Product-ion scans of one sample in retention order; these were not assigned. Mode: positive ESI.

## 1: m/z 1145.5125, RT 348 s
1. 83.0496|8
2. 111.0442|19
3. 127.0754|4
4. 129.0546|5
5. 155.0700|100
6. 156.0734|8
7. 173.0807|25
8. 199.0963|4
9. 217.1068|29
10. 219.0761|39
11. 220.0795|4
12. 261.1328|6
13. 263.1021|4
14. 281.1125|5
15. 325.1387|5
16. 389.1800|4
17. 433.2063|11
18. 649.3055|4

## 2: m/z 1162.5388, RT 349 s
1. 83.0496|7
2. 111.0443|17
3. 127.0754|4
4. 129.0546|5
5. 155.0701|100
6. 156.0735|8
7. 173.0807|26
8. 217.1068|33
9. 219.0762|39
10. 220.0794|5
11. 261.1329|8
12. 263.1023|4
13. 281.1126|5
14. 325.1388|4
15. 389.1801|5
16. 433.2063|14
17. 435.1740|5
18. 649.3055|6

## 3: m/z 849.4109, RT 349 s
1. 83.0496|8
2. 101.0600|5
3. 111.0442|26
4. 127.0753|4
5. 129.0546|8
6. 155.0701|100
7. 156.0735|9
8. 173.0807|44
9. 174.0840|4
10. 199.0962|3
11. 217.1067|26
12. 218.1100|3
13. 227.1274|4
14. 261.1330|2
15. 345.1537|3
16. 389.1800|10
17. 433.2063|5
18. 849.4103|4

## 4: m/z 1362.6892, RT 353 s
1. 83.0496|8
2. 89.0602|8
3. 109.0651|3
4. 111.0442|17
5. 113.0599|3
6. 127.0753|5
7. 129.0546|5
8. 133.0875|3
9. 137.0595|5
10. 155.0701|100
11. 156.0735|6
12. 173.0807|29
13. 181.0856|3
14. 199.0962|5
15. 217.1068|20
16. 261.1326|6
17. 389.1794|4
18. 433.2064|5

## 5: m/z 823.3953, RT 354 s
1. 83.0497|8
2. 89.0602|6
3. 103.0757|11
4. 111.0442|29
5. 115.0755|12
6. 127.0753|5
7. 129.0547|15
8. 143.0703|7
9. 155.0701|100
10. 156.0736|12
11. 161.0806|10
12. 173.0807|22
13. 187.0963|45
14. 188.0999|5
15. 217.1067|25
16. 219.0759|6
17. 403.1956|13
18. 433.2064|6

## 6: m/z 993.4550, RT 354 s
1. 83.0496|8
2. 101.0600|3
3. 111.0442|17
4. 113.0598|2
5. 127.0754|5
6. 129.0546|5
7. 155.0701|100
8. 156.0734|8
9. 173.0807|39
10. 174.0840|3
11. 199.0963|3
12. 217.1068|25
13. 218.1102|3
14. 261.1327|2
15. 345.1536|3
16. 389.1799|9
17. 433.2064|3
18. 605.2801|3

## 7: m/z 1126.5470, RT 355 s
1. 83.0496|8
2. 101.0600|2
3. 111.0443|17
4. 113.0597|2
5. 127.0754|5
6. 129.0546|5
7. 137.0596|2
8. 155.0701|100
9. 156.0735|10
10. 173.0807|23
11. 174.0840|2
12. 199.0962|3
13. 217.1067|20
14. 218.1101|3
15. 261.1327|4
16. 389.1800|4
17. 433.2065|5
18. 649.3060|2

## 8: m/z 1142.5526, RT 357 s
1. 83.0497|7
2. 101.0601|2
3. 111.0443|16
4. 113.0600|2
5. 127.0754|5
6. 129.0547|5
7. 137.0596|2
8. 155.0701|100
9. 156.0736|8
10. 173.0807|26
11. 199.0963|3
12. 217.1068|23
13. 218.1099|2
14. 261.1328|5
15. 389.1805|5
16. 433.2064|6
17. 649.3051|2
18. 1125.5283|2

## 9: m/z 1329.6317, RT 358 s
1. 83.0496|8
2. 111.0442|21
3. 115.0755|5
4. 127.0753|4
5. 129.0546|8
6. 143.0701|4
7. 155.0700|100
8. 156.0734|7
9. 161.0805|5
10. 173.0806|18
11. 187.0962|24
12. 217.1067|22
13. 249.1328|3
14. 261.1328|6
15. 389.1798|4
16. 403.1955|7
17. 433.2062|10
18. 649.3056|6

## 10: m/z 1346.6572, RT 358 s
1. 83.0496|8
2. 111.0442|21
3. 115.0755|5
4. 127.0754|4
5. 129.0546|9
6. 143.0701|5
7. 155.0700|100
8. 156.0734|7
9. 161.0806|7
10. 173.0807|19
11. 187.0962|25
12. 217.1067|24
13. 249.1327|3
14. 261.1329|6
15. 389.1802|4
16. 403.1956|8
17. 433.2061|12
18. 649.3053|6

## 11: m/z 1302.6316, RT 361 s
1. 83.0497|8
2. 111.0443|22
3. 115.0754|5
4. 127.0755|4
5. 129.0546|8
6. 143.0700|4
7. 155.0701|100
8. 156.0735|7
9. 161.0807|4
10. 173.0807|21
11. 187.0963|31
12. 217.1068|25
13. 261.1329|5
14. 389.1802|6
15. 403.1956|8
16. 433.2067|9
17. 605.2789|3
18. 649.3068|3

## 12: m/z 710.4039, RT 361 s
1. 83.0497|5
2. 89.0602|9
3. 103.0757|100
4. 104.0790|5
5. 111.0443|13
6. 115.0756|5
7. 133.0876|6
8. 147.0471|11
9. 147.1014|26
10. 155.0701|49
11. 173.0808|16
12. 191.0732|6
13. 195.0503|10
14. 217.1069|15
15. 225.0426|5
16. 237.0789|11
17. 261.1332|5
18. 433.2066|5

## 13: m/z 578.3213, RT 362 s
1. 89.0601|7
2. 103.0757|100
3. 104.0790|5
4. 111.0442|5
5. 129.0909|7
6. 133.0858|4
7. 147.0471|3
8. 147.1014|23
9. 155.0701|10
10. 169.0346|6
11. 183.0501|13
12. 195.0502|23
13. 209.0657|4
14. 217.1066|4
15. 221.0657|6
16. 225.0426|6
17. 237.0790|7
18. 268.9780|4

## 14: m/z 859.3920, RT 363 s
1. 83.0497|3
2. 89.0601|5
3. 103.0757|16
4. 111.0443|10
5. 129.0547|4
6. 147.1016|4
7. 155.0701|45
8. 156.0732|4
9. 173.0807|17
10. 208.1011|3
11. 217.1068|13
12. 219.0763|3
13. 261.1333|4
14. 268.9778|4
15. 282.9931|3
16. 389.1782|3
17. 433.2063|4
18. 859.3921|100

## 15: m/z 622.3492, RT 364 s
1. 89.0601|8
2. 95.0163|5
3. 103.0757|100
4. 104.0790|6
5. 111.0443|13
6. 129.0545|5
7. 147.0471|11
8. 147.1014|29
9. 155.0701|40
10. 173.0807|14
11. 187.0962|5
12. 195.0502|17
13. 217.1068|15
14. 221.0655|5
15. 225.0426|7
16. 237.0789|12
17. 255.0897|5
18. 605.2791|6

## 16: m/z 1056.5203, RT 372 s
1. 83.0496|11
2. 97.0651|4
3. 111.0443|44
4. 115.0755|20
5. 129.0546|21
6. 143.0702|17
7. 155.0701|100
8. 156.0736|9
9. 161.0806|23
10. 173.0806|9
11. 187.0963|76
12. 188.0996|7
13. 217.1068|23
14. 249.1330|9
15. 403.1955|24
16. 404.1982|5
17. 433.2067|11
18. 619.2958|7

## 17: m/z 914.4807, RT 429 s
1. 89.0602|8
2. 103.0757|85
3. 111.0443|9
4. 147.0471|5
5. 147.1014|17
6. 155.0701|36
7. 173.0807|8
8. 217.1070|8
9. 268.9774|5
10. 283.0300|20
11. 284.0305|5
12. 285.0092|21
13. 286.0107|5
14. 297.0456|100
15. 298.0462|27
16. 299.0432|7
17. 301.0405|6
18. 303.0180|5

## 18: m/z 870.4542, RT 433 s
1. 89.0602|8
2. 103.0757|76
3. 111.0444|5
4. 133.0858|5
5. 147.0470|5
6. 147.1014|13
7. 155.0701|15
8. 268.9778|4
9. 283.0299|18
10. 284.0303|5
11. 285.0092|17
12. 286.0099|5
13. 297.0456|100
14. 298.0461|27
15. 299.0434|7
16. 301.0406|5
17. 303.0188|4
18. 309.0450|4

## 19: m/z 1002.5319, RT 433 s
1. 89.0602|12
2. 95.0162|6
3. 103.0756|100
4. 111.0442|8
5. 147.0469|7
6. 147.1013|19
7. 155.0701|36
8. 173.0805|9
9. 217.1064|7
10. 268.9777|7
11. 283.0299|22
12. 285.0092|28
13. 286.0092|6
14. 297.0455|100
15. 298.0464|28
16. 299.0431|8
17. 303.0186|6
18. 309.0449|6

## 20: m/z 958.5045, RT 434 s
1. 89.0601|10
2. 95.0162|5
3. 103.0757|83
4. 111.0442|5
5. 133.0860|6
6. 147.0471|5
7. 147.1014|17
8. 155.0701|23
9. 268.9779|7
10. 283.0300|22
11. 284.0298|5
12. 285.0091|27
13. 286.0103|7
14. 297.0456|100
15. 298.0461|26
16. 299.0427|8
17. 301.0410|6
18. 303.0184|6

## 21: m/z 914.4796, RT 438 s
1. 89.0601|8
2. 103.0757|82
3. 133.0858|5
4. 147.0471|5
5. 147.1014|18
6. 155.0700|10
7. 268.9782|5
8. 283.0300|21
9. 284.0301|6
10. 285.0091|22
11. 286.0094|5
12. 297.0456|100
13. 298.0462|27
14. 299.0432|7
15. 301.0408|5
16. 303.0193|4
17. 309.0448|4
18. 341.0714|5

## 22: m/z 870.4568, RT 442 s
1. 89.0602|7
2. 103.0757|87
3. 104.0791|4
4. 111.0443|8
5. 147.0470|5
6. 147.1014|17
7. 155.0701|39
8. 173.0807|9
9. 217.1069|9
10. 268.9776|5
11. 283.0302|20
12. 284.0302|5
13. 285.0092|19
14. 286.0097|5
15. 297.0457|100
16. 298.0462|29
17. 299.0431|8
18. 301.0400|6

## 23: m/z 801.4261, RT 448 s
1. 87.0447|1
2. 91.0586|1
3. 95.0163|1
4. 103.0757|22
5. 104.0803|2
6. 111.0453|1
7. 117.0927|1
8. 133.0862|2
9. 147.0472|2
10. 147.1015|4
11. 155.0701|2
12. 177.1142|1
13. 217.1104|1
14. 219.0804|1
15. 225.0477|1
16. 281.2516|1
17. 359.0338|1
18. 801.4269|100

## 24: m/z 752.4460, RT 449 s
1. 87.0445|5
2. 89.0602|13
3. 91.0578|4
4. 95.0163|4
5. 103.0757|100
6. 104.0790|5
7. 115.0756|5
8. 117.0912|4
9. 133.0859|7
10. 147.0471|11
11. 147.1015|27
12. 159.1015|4
13. 191.0731|4
14. 207.0866|5
15. 221.0840|7
16. 239.0947|33
17. 240.0952|7
18. 752.4459|6

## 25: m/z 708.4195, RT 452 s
1. 87.0445|3
2. 89.0601|9
3. 91.0578|4
4. 103.0757|100
5. 104.0789|5
6. 115.0755|5
7. 133.0859|5
8. 147.0471|11
9. 147.1014|25
10. 159.1015|4
11. 181.0708|4
12. 191.0731|5
13. 207.0865|5
14. 221.0840|7
15. 239.0946|27
16. 240.0952|6
17. 251.1126|5
18. 708.4191|7

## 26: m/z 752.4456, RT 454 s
1. 87.0446|4
2. 89.0602|12
3. 103.0757|100
4. 104.0790|5
5. 115.0755|5
6. 117.0912|4
7. 133.0860|7
8. 147.0472|10
9. 147.1015|29
10. 159.1015|4
11. 181.0710|3
12. 191.0731|5
13. 207.0866|5
14. 221.0840|6
15. 239.0947|30
16. 240.0954|6
17. 251.1125|4
18. 752.4460|7

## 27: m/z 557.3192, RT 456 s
1. 87.0445|5
2. 89.0602|9
3. 95.0163|10
4. 103.0757|100
5. 104.0802|5
6. 115.0755|3
7. 117.0925|3
8. 133.0858|4
9. 147.0470|19
10. 147.1013|14
11. 159.1014|2
12. 163.0603|3
13. 165.0577|3
14. 167.0554|5
15. 169.0344|3
16. 181.0708|8
17. 191.0732|5
18. 207.0865|5

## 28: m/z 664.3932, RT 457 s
1. 87.0445|3
2. 89.0601|7
3. 103.0756|100
4. 104.0789|6
5. 115.0755|5
6. 133.0858|4
7. 147.0471|13
8. 147.1014|24
9. 159.1014|4
10. 181.0709|4
11. 191.0731|5
12. 207.0865|7
13. 221.0839|5
14. 235.0993|3
15. 239.0946|25
16. 240.0955|6
17. 251.1125|6
18. 664.3929|8

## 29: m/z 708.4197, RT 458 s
1. 87.0445|4
2. 89.0602|9
3. 103.0757|100
4. 104.0789|5
5. 115.0756|5
6. 117.0911|3
7. 133.0858|5
8. 147.0471|11
9. 147.1014|23
10. 159.1016|3
11. 181.0709|4
12. 191.0730|4
13. 207.0864|6
14. 221.0840|6
15. 239.0946|30
16. 240.0952|7
17. 251.1126|4
18. 708.4196|7

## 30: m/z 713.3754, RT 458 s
1. 87.0444|2
2. 89.0602|8
3. 91.0579|2
4. 95.0162|4
5. 103.0757|48
6. 104.0790|4
7. 117.0911|2
8. 133.0861|4
9. 145.0675|2
10. 147.0470|5
11. 147.1015|10
12. 155.0701|2
13. 191.0727|1
14. 219.0753|1
15. 225.0425|2
16. 285.0110|1
17. 359.0273|2
18. 713.3743|100

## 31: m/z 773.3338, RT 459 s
1. 87.0445|3
2. 89.0602|10
3. 91.0580|6
4. 95.0163|6
5. 103.0757|58
6. 104.0803|4
7. 133.0860|5
8. 147.0471|7
9. 147.1015|13
10. 155.0703|6
11. 225.0430|2
12. 301.0592|6
13. 302.0601|6
14. 303.0571|8
15. 344.9753|5
16. 359.0273|3
17. 415.0359|2
18. 773.3395|100

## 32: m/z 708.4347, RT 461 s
1. 87.0445|5
2. 89.0602|19
3. 91.0578|5
4. 95.0163|4
5. 103.0757|100
6. 104.0790|7
7. 117.0912|3
8. 133.0858|10
9. 147.0471|9
10. 147.1014|24
11. 191.0731|3
12. 221.0840|8
13. 239.0946|39
14. 240.0953|8
15. 299.0613|52
16. 300.0620|46
17. 301.0589|29
18. 302.0596|4

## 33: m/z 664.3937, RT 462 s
1. 89.0602|10
2. 103.0757|100
3. 104.0790|6
4. 115.0755|4
5. 133.0859|5
6. 147.0470|12
7. 147.1014|25
8. 181.0709|4
9. 191.0732|5
10. 207.0867|6
11. 221.0840|4
12. 239.0946|24
13. 240.0951|6
14. 251.1123|5
15. 299.0615|8
16. 300.0620|8
17. 301.0590|5
18. 664.3931|7

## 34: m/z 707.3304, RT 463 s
1. 87.0445|5
2. 89.0602|16
3. 91.0580|3
4. 95.0163|3
5. 103.0757|69
6. 104.0790|3
7. 133.0859|10
8. 147.0472|4
9. 147.1015|19
10. 221.0839|5
11. 239.0947|23
12. 240.0952|2
13. 281.0507|7
14. 283.0296|6
15. 299.0614|100
16. 300.0620|29
17. 301.0592|10
18. 447.3466|3

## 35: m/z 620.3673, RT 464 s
1. 89.0602|6
2. 103.0757|100
3. 104.0790|5
4. 115.0755|4
5. 133.0860|3
6. 147.0471|11
7. 147.1014|25
8. 159.1016|4
9. 181.0710|7
10. 191.0732|5
11. 207.0865|9
12. 221.0839|5
13. 235.0991|3
14. 239.0947|24
15. 240.0954|5
16. 251.1127|8
17. 263.1121|4
18. 620.3682|7

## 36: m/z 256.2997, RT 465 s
1. 81.0714|4
2. 95.0871|5
3. 144.1767|100
4. 145.1782|12
5. 186.2222|5

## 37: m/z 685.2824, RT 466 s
1. 87.0445|1
2. 89.0602|6
3. 91.0580|1
4. 95.0163|3
5. 103.0757|27
6. 104.0802|2
7. 133.0859|3
8. 145.0698|1
9. 147.0469|3
10. 147.1015|6
11. 155.0722|1
12. 225.0464|2
13. 301.0591|4
14. 302.0594|5
15. 303.0621|8
16. 304.0650|2
17. 359.0338|1
18. 685.2869|100

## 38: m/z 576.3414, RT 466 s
1. 89.0602|4
2. 103.0757|100
3. 104.0789|6
4. 115.0755|4
5. 147.0471|4
6. 147.1014|22
7. 159.1015|3
8. 163.0604|3
9. 181.0709|8
10. 191.0729|3
11. 207.0866|15
12. 208.0877|3
13. 221.0839|4
14. 239.0947|20
15. 240.0954|4
16. 251.1126|9
17. 263.1122|3
18. 576.3416|4

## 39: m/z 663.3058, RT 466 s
1. 87.0445|3
2. 89.0602|13
3. 91.0579|4
4. 95.0163|3
5. 103.0757|60
6. 104.0790|3
7. 133.0859|8
8. 147.0471|5
9. 147.1014|14
10. 221.0840|5
11. 239.0947|26
12. 240.0954|3
13. 281.0501|7
14. 283.0293|6
15. 299.0613|100
16. 300.0619|30
17. 301.0593|11
18. 447.3467|2

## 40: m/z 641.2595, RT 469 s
1. 87.0454|1
2. 89.0602|4
3. 91.0579|2
4. 95.0162|2
5. 103.0757|18
6. 104.0792|1
7. 133.0860|2
8. 147.0490|2
9. 147.1013|3
10. 225.0462|1
11. 285.0093|1
12. 301.0591|2
13. 302.0597|2
14. 303.0566|4
15. 304.0641|1
16. 309.2782|1
17. 359.0280|1
18. 641.2618|100

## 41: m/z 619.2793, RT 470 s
1. 89.0602|12
2. 91.0578|5
3. 95.0163|3
4. 103.0756|59
5. 104.0789|3
6. 133.0858|7
7. 147.0471|6
8. 147.1013|13
9. 207.0865|3
10. 221.0841|6
11. 239.0946|31
12. 240.0955|3
13. 251.1125|2
14. 281.0501|7
15. 283.0286|6
16. 299.0613|100
17. 300.0617|30
18. 301.0589|12

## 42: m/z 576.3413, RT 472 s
1. 87.0445|5
2. 89.0601|20
3. 91.0578|6
4. 103.0757|100
5. 104.0789|6
6. 133.0858|12
7. 147.0471|5
8. 147.1014|25
9. 181.0709|7
10. 207.0865|13
11. 221.0840|6
12. 239.0946|33
13. 240.0951|7
14. 251.1124|8
15. 299.0612|33
16. 300.0618|32
17. 301.0589|22
18. 309.2783|20

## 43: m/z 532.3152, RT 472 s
1. 89.0601|4
2. 91.0580|2
3. 103.0757|100
4. 104.0789|5
5. 147.0472|3
6. 147.1014|30
7. 148.1048|2
8. 159.1014|4
9. 163.0603|4
10. 181.0708|11
11. 207.0865|22
12. 208.0877|4
13. 221.0839|4
14. 239.0946|15
15. 240.0954|4
16. 251.1125|7
17. 263.1123|4
18. 299.0609|2

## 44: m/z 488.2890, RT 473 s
1. 89.0601|2
2. 91.0577|2
3. 103.0757|100
4. 104.0790|6
5. 147.1014|25
6. 148.1049|2
7. 163.0602|4
8. 167.0554|2
9. 181.0709|12
10. 182.0716|2
11. 207.0865|9
12. 208.0880|2
13. 221.0839|3
14. 239.0946|11
15. 240.0952|3
16. 251.1126|15
17. 252.1140|3
18. 295.1388|2

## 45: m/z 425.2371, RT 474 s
1. 87.0446|2
2. 89.0600|2
3. 95.0163|2
4. 103.0757|100
5. 104.0790|6
6. 147.0473|3
7. 147.1015|14
8. 149.0443|2
9. 159.1018|2
10. 163.0602|7
11. 167.0553|6
12. 169.0345|2
13. 181.0708|22
14. 182.0715|3
15. 207.0864|13
16. 208.0880|3
17. 225.0429|4
18. 251.1118|2

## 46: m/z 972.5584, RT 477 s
1. 87.0445|2
2. 89.0602|3
3. 95.0162|2
4. 103.0757|100
5. 104.0790|5
6. 115.0754|2
7. 147.0472|5
8. 147.1015|28
9. 148.1047|2
10. 159.1015|2
11. 163.0602|3
12. 167.0554|2
13. 181.0710|8
14. 191.0731|3
15. 207.0865|11
16. 225.0426|8
17. 251.1127|6
18. 263.1133|2

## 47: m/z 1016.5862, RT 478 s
1. 87.0445|3
2. 89.0601|4
3. 91.0579|4
4. 95.0163|3
5. 103.0757|100
6. 104.0790|4
7. 107.0526|2
8. 133.0859|2
9. 147.0471|6
10. 147.1015|21
11. 181.0708|4
12. 207.0867|5
13. 225.0427|14
14. 227.0220|4
15. 251.1125|4
16. 311.0978|7
17. 312.0997|2
18. 371.0638|2

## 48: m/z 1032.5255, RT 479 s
1. 89.0602|9
2. 91.0579|13
3. 95.0174|5
4. 103.0757|100
5. 104.0803|4
6. 107.0526|11
7. 133.0681|5
8. 133.0861|5
9. 147.0473|5
10. 147.1015|21
11. 282.9935|3
12. 285.0094|7
13. 359.0284|11
14. 360.0277|4
15. 371.0645|49
16. 372.0652|16
17. 373.0698|4
18. 383.0640|5

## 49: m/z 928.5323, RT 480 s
1. 87.0445|2
2. 89.0602|2
3. 95.0163|2
4. 103.0757|100
5. 104.0790|5
6. 115.0755|2
7. 147.0472|4
8. 147.1015|27
9. 148.1050|2
10. 159.1016|2
11. 163.0602|3
12. 167.0554|2
13. 181.0709|8
14. 191.0734|2
15. 207.0866|10
16. 225.0428|7
17. 251.1127|7
18. 263.1136|2

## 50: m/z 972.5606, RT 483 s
1. 87.0445|3
2. 89.0602|6
3. 91.0579|5
4. 95.0163|4
5. 103.0757|100
6. 104.0802|5
7. 107.0537|3
8. 133.0877|3
9. 147.0491|5
10. 147.1015|20
11. 181.0737|4
12. 191.0737|3
13. 207.0868|3
14. 225.0427|15
15. 227.0219|6
16. 311.0977|10
17. 312.0989|3
18. 371.0648|3

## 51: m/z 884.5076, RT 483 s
1. 87.0445|2
2. 89.0602|3
3. 95.0163|2
4. 103.0757|100
5. 104.0790|5
6. 115.0754|2
7. 133.0857|2
8. 147.0471|3
9. 147.1014|28
10. 148.1046|2
11. 163.0601|3
12. 167.0553|2
13. 181.0709|7
14. 191.0732|2
15. 207.0865|10
16. 225.0425|7
17. 227.0215|2
18. 251.1126|6

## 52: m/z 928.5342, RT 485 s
1. 87.0446|2
2. 89.0602|4
3. 91.0578|4
4. 95.0163|3
5. 103.0757|100
6. 104.0802|5
7. 107.0526|2
8. 133.0875|2
9. 147.0471|5
10. 147.1014|21
11. 181.0711|4
12. 207.0865|4
13. 225.0427|11
14. 227.0220|3
15. 251.1129|3
16. 311.0978|7
17. 312.0985|2
18. 371.0645|3

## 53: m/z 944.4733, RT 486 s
1. 89.0611|7
2. 91.0579|10
3. 95.0163|5
4. 103.0757|100
5. 104.0791|5
6. 107.0526|12
7. 133.0681|4
8. 133.0878|4
9. 147.0492|6
10. 147.1015|18
11. 191.0733|3
12. 282.9948|3
13. 285.0101|7
14. 359.0280|10
15. 371.0645|47
16. 372.0651|17
17. 373.0631|6
18. 383.0641|5

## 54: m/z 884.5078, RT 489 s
1. 87.0445|2
2. 89.0602|4
3. 91.0578|3
4. 95.0163|3
5. 103.0757|100
6. 104.0801|5
7. 107.0527|2
8. 133.0876|2
9. 147.0470|4
10. 147.1014|22
11. 181.0709|4
12. 191.0732|2
13. 207.0866|5
14. 225.0427|10
15. 226.0468|2
16. 227.0216|3
17. 251.1127|4
18. 311.0977|6

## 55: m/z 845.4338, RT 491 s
1. 87.0454|5
2. 89.0611|9
3. 91.0588|2
4. 95.0164|5
5. 103.0757|74
6. 104.0803|4
7. 117.0925|2
8. 133.0877|4
9. 145.0699|2
10. 147.0474|4
11. 147.1035|17
12. 155.0724|3
13. 177.1144|2
14. 191.0758|2
15. 195.0533|2
16. 225.0464|3
17. 344.9817|3
18. 845.4347|100

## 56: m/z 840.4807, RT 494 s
1. 87.0445|2
2. 89.0602|7
3. 91.0578|5
4. 95.0163|3
5. 103.0757|100
6. 104.0802|5
7. 107.0527|2
8. 133.0858|3
9. 147.0471|5
10. 147.1014|20
11. 181.0734|4
12. 207.0865|5
13. 225.0425|10
14. 227.0214|4
15. 251.1129|3
16. 293.1599|2
17. 311.0975|7
18. 312.0995|2

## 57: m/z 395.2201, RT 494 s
1. 116.9733|31
2. 116.9858|22
3. 145.0156|20
4. 158.9950|26
5. 173.0106|52
6. 174.9901|67
7. 177.0079|42
8. 187.0287|21
9. 189.0056|74
10. 191.0036|21
11. 203.0208|27
12. 313.1668|22
13. 331.1774|100
14. 332.1800|22
15. 333.1730|32
16. 349.1879|84
17. 351.1837|27
18. 367.1982|29

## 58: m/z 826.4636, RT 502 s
1. 87.0445|4
2. 89.0602|10
3. 91.0578|5
4. 95.0163|4
5. 103.0757|100
6. 104.0789|5
7. 115.0756|4
8. 117.0912|3
9. 133.0859|5
10. 147.0471|9
11. 147.1015|24
12. 159.1015|4
13. 191.0731|4
14. 225.0427|26
15. 226.0432|5
16. 227.0217|5
17. 237.0787|5
18. 826.4652|3

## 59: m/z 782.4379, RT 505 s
1. 87.0446|4
2. 89.0601|9
3. 91.0578|5
4. 95.0163|4
5. 103.0756|100
6. 104.0789|5
7. 115.0755|4
8. 133.0859|5
9. 147.0471|11
10. 147.1014|25
11. 159.1014|3
12. 191.0731|4
13. 225.0426|30
14. 226.0429|6
15. 227.0219|5
16. 237.0788|7
17. 249.0787|3
18. 782.4377|4

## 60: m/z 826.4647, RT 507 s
1. 87.0445|4
2. 89.0601|10
3. 91.0578|6
4. 95.0163|4
5. 103.0757|100
6. 104.0789|6
7. 115.0755|4
8. 117.0911|4
9. 133.0859|6
10. 147.0471|11
11. 147.1014|25
12. 191.0731|4
13. 225.0426|29
14. 226.0428|5
15. 227.0215|5
16. 237.0788|6
17. 249.0791|3
18. 826.4638|4

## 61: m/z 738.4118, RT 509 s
1. 87.0445|4
2. 89.0601|7
3. 91.0578|4
4. 95.0162|3
5. 103.0756|100
6. 104.0789|5
7. 115.0755|4
8. 133.0859|4
9. 147.0470|12
10. 147.1014|23
11. 191.0731|4
12. 225.0426|28
13. 226.0430|5
14. 227.0219|5
15. 237.0787|9
16. 249.0788|3
17. 255.0894|4
18. 738.4114|4

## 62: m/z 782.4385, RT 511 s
1. 87.0446|4
2. 89.0601|9
3. 91.0578|5
4. 95.0162|4
5. 103.0757|100
6. 104.0789|5
7. 115.0755|3
8. 133.0859|5
9. 147.0471|11
10. 147.1014|22
11. 191.0732|4
12. 225.0426|28
13. 226.0429|5
14. 227.0217|4
15. 237.0788|7
16. 249.0788|3
17. 255.0897|3
18. 782.4370|4

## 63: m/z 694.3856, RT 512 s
1. 89.0601|5
2. 91.0578|4
3. 95.0163|3
4. 103.0757|100
5. 104.0789|5
6. 115.0755|4
7. 133.0859|4
8. 147.0471|10
9. 147.1015|25
10. 191.0733|4
11. 207.0864|5
12. 225.0427|24
13. 226.0430|5
14. 227.0220|4
15. 237.0788|11
16. 251.1125|4
17. 255.0894|4
18. 694.3862|4

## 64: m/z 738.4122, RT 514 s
1. 89.0602|7
2. 91.0578|4
3. 95.0163|3
4. 103.0757|100
5. 104.0790|5
6. 115.0756|4
7. 133.0859|4
8. 147.0471|12
9. 147.1014|23
10. 191.0733|5
11. 207.0866|3
12. 225.0427|26
13. 226.0430|5
14. 227.0218|4
15. 237.0789|9
16. 249.0790|4
17. 255.0896|4
18. 738.4114|4

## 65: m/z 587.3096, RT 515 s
1. 87.0445|4
2. 89.0601|7
3. 91.0579|5
4. 95.0163|8
5. 103.0757|100
6. 104.0790|5
7. 115.0756|3
8. 133.0859|3
9. 147.0471|12
10. 147.1015|16
11. 191.0732|4
12. 195.0504|5
13. 223.0635|4
14. 225.0429|9
15. 237.0791|27
16. 238.0793|6
17. 249.0792|8
18. 255.0895|5

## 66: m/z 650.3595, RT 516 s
1. 89.0602|4
2. 91.0578|4
3. 103.0757|100
4. 104.0790|5
5. 115.0756|4
6. 147.0471|4
7. 147.1015|23
8. 181.0709|4
9. 207.0865|6
10. 225.0427|19
11. 226.0432|4
12. 227.0218|3
13. 237.0789|13
14. 238.0796|3
15. 249.0791|3
16. 251.1125|4
17. 255.0895|5
18. 281.1052|5

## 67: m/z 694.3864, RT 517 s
1. 89.0601|5
2. 91.0578|4
3. 103.0757|100
4. 104.0790|5
5. 115.0755|4
6. 147.0471|10
7. 147.1014|27
8. 159.1013|4
9. 191.0732|5
10. 207.0865|5
11. 225.0426|24
12. 226.0430|5
13. 227.0216|4
14. 237.0788|12
15. 249.0790|4
16. 251.1126|4
17. 255.0894|5
18. 694.3860|4

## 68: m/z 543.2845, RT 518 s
1. 87.0444|3
2. 89.0601|4
3. 91.0578|4
4. 95.0162|4
5. 103.0757|100
6. 104.0789|4
7. 115.0756|3
8. 147.0470|5
9. 147.1014|13
10. 195.0497|3
11. 223.0632|6
12. 225.0426|8
13. 237.0789|37
14. 238.0794|8
15. 249.0790|7
16. 255.0898|5
17. 281.1049|4
18. 299.0613|5

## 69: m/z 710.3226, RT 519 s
1. 89.0602|9
2. 91.0578|49
3. 103.0757|50
4. 133.0682|3
5. 133.0858|4
6. 147.0471|3
7. 147.1014|13
8. 268.9779|10
9. 285.0093|53
10. 286.0096|13
11. 287.0076|4
12. 303.0197|9
13. 309.2784|11
14. 355.0695|100
15. 356.0700|39
16. 357.0676|14
17. 373.0799|14
18. 374.0801|6

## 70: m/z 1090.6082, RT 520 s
1. 87.0445|3
2. 89.0601|3
3. 95.0163|3
4. 103.0757|100
5. 104.0790|5
6. 115.0756|3
7. 147.0471|6
8. 147.1015|24
9. 159.1015|3
10. 167.0554|3
11. 181.0710|5
12. 191.0733|3
13. 207.0865|6
14. 225.0426|4
15. 237.0789|7
16. 251.1126|4
17. 299.0613|10
18. 300.0623|2

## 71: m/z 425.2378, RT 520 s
1. 87.0446|3
2. 89.0611|2
3. 95.0174|3
4. 103.0757|100
5. 104.0802|4
6. 147.0492|3
7. 147.1014|14
8. 159.1038|3
9. 163.0604|8
10. 167.0553|7
11. 169.0368|2
12. 181.0708|25
13. 182.0742|3
14. 195.0530|3
15. 207.0864|16
16. 208.0914|2
17. 225.0464|3
18. 251.1162|2

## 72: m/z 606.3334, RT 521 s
1. 89.0602|3
2. 91.0578|3
3. 103.0757|100
4. 104.0789|5
5. 147.0471|3
6. 147.1015|33
7. 159.1015|3
8. 181.0710|6
9. 207.0866|11
10. 225.0427|16
11. 226.0430|3
12. 227.0216|3
13. 237.0789|18
14. 238.0798|4
15. 249.0789|3
16. 251.1126|3
17. 255.0896|8
18. 281.1051|7

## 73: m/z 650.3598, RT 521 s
1. 89.0602|3
2. 91.0578|3
3. 103.0757|100
4. 104.0790|4
5. 115.0755|3
6. 147.0472|4
7. 147.1015|22
8. 181.0710|4
9. 207.0865|6
10. 225.0426|20
11. 226.0429|3
12. 237.0789|15
13. 238.0799|3
14. 249.0792|3
15. 251.1127|4
16. 255.0895|5
17. 281.1052|5
18. 650.3598|3

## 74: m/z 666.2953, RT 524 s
1. 89.0602|7
2. 91.0578|54
3. 103.0757|51
4. 133.0679|5
5. 133.0856|5
6. 147.1014|13
7. 268.9778|11
8. 285.0092|52
9. 286.0095|14
10. 287.0079|5
11. 303.0197|8
12. 309.2783|49
13. 310.2816|11
14. 355.0694|100
15. 356.0700|38
16. 357.0674|15
17. 373.0800|15
18. 374.0806|5

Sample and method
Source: Homo sapiens
Instrument: Q Exactive
Study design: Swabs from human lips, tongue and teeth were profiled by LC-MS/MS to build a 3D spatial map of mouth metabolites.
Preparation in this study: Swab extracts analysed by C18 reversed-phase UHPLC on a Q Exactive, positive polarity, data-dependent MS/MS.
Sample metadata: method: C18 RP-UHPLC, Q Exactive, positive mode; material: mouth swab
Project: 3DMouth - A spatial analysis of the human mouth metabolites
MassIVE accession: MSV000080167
